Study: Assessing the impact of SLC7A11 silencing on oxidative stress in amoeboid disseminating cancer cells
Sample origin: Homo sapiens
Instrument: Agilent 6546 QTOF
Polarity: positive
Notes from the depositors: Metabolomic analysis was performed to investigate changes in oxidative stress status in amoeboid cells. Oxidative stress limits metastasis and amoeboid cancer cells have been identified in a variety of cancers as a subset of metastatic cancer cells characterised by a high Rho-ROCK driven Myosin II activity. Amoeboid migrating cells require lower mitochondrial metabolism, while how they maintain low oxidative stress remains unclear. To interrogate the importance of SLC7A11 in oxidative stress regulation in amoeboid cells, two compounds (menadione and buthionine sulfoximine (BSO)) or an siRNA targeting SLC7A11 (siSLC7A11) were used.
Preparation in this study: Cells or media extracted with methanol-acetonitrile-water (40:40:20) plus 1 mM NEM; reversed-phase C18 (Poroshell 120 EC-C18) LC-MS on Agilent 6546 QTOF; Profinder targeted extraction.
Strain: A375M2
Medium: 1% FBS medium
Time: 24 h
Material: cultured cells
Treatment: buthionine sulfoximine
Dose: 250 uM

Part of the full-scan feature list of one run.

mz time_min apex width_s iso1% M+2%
239.966 8.29 1.2e4 67 16 -
129.138 8.29 8.2e3 5 - -
449.222 8.29 4.3e3 4 - -
176.980 8.31 8.3e3 10 - -
182.104 8.31 6.3e3 5 - -
572.862 8.31 4.3e3 9 - -
213.123 8.32 1.9e4 6 14 -
455.027 8.32 1.6e4 5 - -
142.086 8.32 1.5e4 6 - -
285.081 8.32 1.3e4 5 - -
167.081 8.32 1.2e4 7 - -
174.148 8.32 1.0e4 4 - -
277.124 8.32 9.9e3 6 - -
169.133 8.32 9.5e3 6 - -
477.009 8.32 6.1e3 4 - -
246.132 8.32 5.3e3 5 - -
418.866 8.32 4.7e3 11 - -
176.091 8.34 1.6e4 4 - -
116.070 8.34 1.4e4 4 - -
243.182 8.34 9.6e3 4 - -
148.075 8.34 4.7e3 4 - -
113.023 8.34 4.5e3 5 - -
599.919 8.34 4.2e3 4 - -
200.091 8.36 1.8e4 4 - -
188.067 8.36 1.8e4 4 - -
210.049 8.36 1.8e4 5 - -
187.143 8.36 1.8e4 6 - -
401.977 8.36 1.4e4 5 - -
273.143 8.36 1.3e4 5 - -
227.138 8.36 9.2e3 5 - -
366.007 8.36 8.4e3 4 - -
165.031 8.36 7.9e3 6 - -
364.018 8.36 7.8e3 4 - -
369.110 8.36 7.8e3 4 - -
101.038 8.36 7.3e3 4 - -
104.049 8.36 7.1e3 4 - -
577.939 8.36 7.0e3 4 - -
117.057 8.36 6.9e3 5 - -
234.060 8.36 6.9e3 4 - -
417.943 8.36 6.8e3 4 - -
555.959 8.36 6.1e3 4 - -
423.959 8.36 5.9e3 5 - -
521.333 8.36 5.8e3 6 - -
386.000 8.36 5.3e3 4 - -
198.962 8.36 4.7e3 54 - -
231.083 8.37 1.5e4 6 - -
228.120 8.37 4.7e3 6 - -
112.038 8.39 5.0e3 6 - -
258.073 8.41 1.9e4 4 - -
456.009 8.41 1.8e4 5 - -
477.173 8.41 1.4e4 4 - -
124.075 8.41 1.4e4 6 - -
609.989 8.41 1.4e4 5 - -
468.280 8.41 1.1e4 7 34 -
128.001 8.41 1.1e4 5 - -
471.975 8.41 9.9e3 4 - -
224.089 8.41 9.0e3 5 - -
483.191 8.41 8.8e3 4 - -
418.051 8.41 8.8e3 5 33 -
261.089 8.41 8.5e3 4 - -
420.039 8.41 8.4e3 5 - -
631.970 8.41 8.3e3 5 - -
116.034 8.41 7.1e3 4 - -
653.954 8.41 6.9e3 5 - -
477.992 8.41 6.2e3 5 - -
418.062 8.41 5.7e3 5 - -
647.939 8.41 5.3e3 5 - -
269.110 8.41 5.2e3 11 - -
160.096 8.41 5.2e3 5 - -
462.026 8.41 5.0e3 4 - -
442.022 8.41 4.4e3 4 - -
675.932 8.41 4.2e3 4 - -
829.911 8.41 4.1e3 4 - -
169.097 8.42 1.7e4 7 - -
266.185 8.42 9.1e3 4 - -
440.043 8.42 9.0e3 5 - -
529.382 8.42 6.9e3 5 - -
334.727 8.42 5.6e3 4 - -
255.944 8.42 5.2e3 64 - -
301.124 8.42 5.1e3 4 - -
268.201 8.42 5.0e3 5 - -
378.172 8.44 8.8e3 5 - -
449.222 8.44 8.4e3 4 - -
184.168 8.44 4.1e3 5 - -
123.116 8.46 2.0e4 5 - -
258.169 8.46 1.6e4 5 - -
211.143 8.46 1.1e4 6 - -
128.070 8.46 5.8e3 12 - -
684.994 8.46 5.7e3 4 - -
221.169 8.46 5.0e3 4 - -
330.110 8.46 4.8e3 10 - -
807.042 8.46 4.4e3 10 - -
844.988 8.47 6.8e3 10 - -
691.011 8.47 5.1e3 9 - -
428.828 8.49 2.1e4 65 - -
362.758 8.49 1.7e4 6 56 -
126.936 8.51 1.1e4 63 - -
230.082 8.51 7.9e3 4 - -
186.184 8.51 5.2e3 5 - -
236.909 8.51 4.8e3 8 - -
